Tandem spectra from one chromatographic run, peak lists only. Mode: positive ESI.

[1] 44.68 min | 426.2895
391.253,0.716 285.065,0.265 283.086,0.287 269.070,0.280 267.090,0.410 253.075,0.329 229.002,1.000 214.986,0.170 213.007,0.305 197.013,0.164

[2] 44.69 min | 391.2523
285.065,0.126 269.069,0.144 253.075,0.168 230.002,0.082 229.002,1.000 214.986,0.407 213.007,0.301 210.991,0.109 198.992,0.096 197.012,0.170

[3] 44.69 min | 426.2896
391.253,0.841 285.065,0.258 283.086,0.233 269.070,0.281 267.091,0.505 253.075,0.414 247.012,0.206 229.002,1.000 213.007,0.268 197.012,0.197

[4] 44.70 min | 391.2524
285.065,0.129 269.070,0.124 267.090,0.111 253.075,0.214 229.002,1.000 214.986,0.398 213.007,0.304 210.991,0.123 198.991,0.105 197.012,0.183

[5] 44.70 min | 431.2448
431.245,0.401 391.251,0.213 285.066,0.089 269.070,0.110 267.090,0.103 253.075,0.234 229.003,1.000 214.987,0.250 213.007,0.341 197.012,0.092

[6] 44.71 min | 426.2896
391.253,0.767 285.064,0.183 283.087,0.253 269.070,0.309 267.090,0.396 253.075,0.274 229.002,1.000 214.986,0.264 213.007,0.269 197.012,0.188

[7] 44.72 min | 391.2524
285.064,0.130 269.070,0.142 253.075,0.218 229.002,1.000 214.986,0.424 213.007,0.307 210.991,0.107 198.991,0.109 197.012,0.208 149.024,0.114

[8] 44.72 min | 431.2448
431.245,0.843 391.252,0.102 283.087,0.158 269.069,0.214 267.091,0.179 253.075,0.210 229.002,1.000 214.986,0.196 213.007,0.226 197.012,0.100

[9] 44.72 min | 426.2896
391.252,0.754 285.065,0.296 283.086,0.301 269.070,0.288 267.091,0.385 253.075,0.377 247.013,0.221 229.002,1.000 214.986,0.218 213.007,0.323

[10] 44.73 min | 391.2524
285.065,0.132 269.070,0.122 253.075,0.183 229.002,1.000 214.986,0.397 213.007,0.270 210.991,0.130 198.991,0.118 197.012,0.182 149.024,0.146

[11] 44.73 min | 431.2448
431.245,0.596 391.252,0.368 285.063,0.200 269.069,0.233 267.091,0.289 253.074,0.273 229.002,1.000 214.986,0.334 213.007,0.238 197.012,0.105

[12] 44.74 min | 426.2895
391.252,0.676 285.065,0.358 283.086,0.266 269.070,0.320 267.091,0.419 253.075,0.375 247.014,0.183 229.002,1.000 214.987,0.246 213.007,0.372

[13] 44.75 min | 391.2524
285.065,0.125 269.070,0.138 253.075,0.169 229.002,1.000 214.987,0.386 213.007,0.280 210.991,0.081 198.991,0.112 197.012,0.161 149.024,0.234

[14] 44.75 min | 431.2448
431.245,0.492 391.255,0.284 285.064,0.174 283.086,0.173 269.069,0.143 267.091,0.226 253.075,0.273 229.002,1.000 214.986,0.235 213.007,0.300

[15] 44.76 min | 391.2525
285.064,0.141 269.070,0.133 267.090,0.123 253.075,0.202 229.002,1.000 214.987,0.382 213.007,0.274 198.991,0.100 197.012,0.189 149.024,0.289

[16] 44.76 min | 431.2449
431.243,0.510 391.252,0.404 285.064,0.269 283.085,0.118 267.090,0.300 253.074,0.206 229.002,1.000 214.986,0.311 213.007,0.208 197.012,0.229

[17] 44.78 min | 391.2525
285.065,0.126 269.070,0.128 253.075,0.189 229.002,1.000 214.986,0.394 213.007,0.306 210.991,0.087 198.991,0.116 197.012,0.186 149.024,0.321

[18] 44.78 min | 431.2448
431.244,0.480 391.251,0.292 283.085,0.105 269.070,0.212 267.090,0.225 253.074,0.237 229.002,1.000 214.987,0.316 213.007,0.368 197.012,0.173

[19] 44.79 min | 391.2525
269.067,0.106 253.075,0.144 230.003,0.277 229.002,1.000 215.986,0.118 214.986,0.470 213.007,0.328 198.992,0.114 197.012,0.144 149.024,0.427

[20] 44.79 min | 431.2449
431.245,0.415 391.254,0.183 285.064,0.197 283.085,0.159 267.091,0.183 253.074,0.255 229.002,1.000 214.986,0.191 213.007,0.237 197.012,0.223

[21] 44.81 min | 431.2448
431.245,0.360 391.252,0.261 285.065,0.233 283.085,0.111 269.069,0.207 267.089,0.298 253.075,0.377 229.002,1.000 214.987,0.116 213.008,0.178

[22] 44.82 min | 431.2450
431.247,0.383 391.251,0.306 283.086,0.112 269.069,0.324 267.090,0.331 253.075,0.128 247.012,0.122 229.002,1.000 214.986,0.306 213.007,0.316

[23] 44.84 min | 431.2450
431.246,0.575 391.252,0.378 285.066,0.094 283.085,0.109 269.069,0.231 267.091,0.256 253.074,0.332 229.002,1.000 214.985,0.427 213.008,0.296

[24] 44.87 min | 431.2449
431.244,0.865 391.254,0.090 285.065,0.113 269.070,0.281 267.090,0.220 253.074,0.227 229.003,1.000 214.987,0.403 213.007,0.335 197.012,0.127

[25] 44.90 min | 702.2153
359.030,0.639 355.071,0.641 299.063,0.695 285.010,0.862 281.051,0.109 225.044,0.284 223.065,0.412 167.056,0.240 91.058,1.000 73.048,0.409

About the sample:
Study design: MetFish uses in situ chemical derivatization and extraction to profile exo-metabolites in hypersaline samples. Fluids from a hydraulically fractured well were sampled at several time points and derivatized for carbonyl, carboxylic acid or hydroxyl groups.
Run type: blank
Method: hydroxyl derivatization
Study: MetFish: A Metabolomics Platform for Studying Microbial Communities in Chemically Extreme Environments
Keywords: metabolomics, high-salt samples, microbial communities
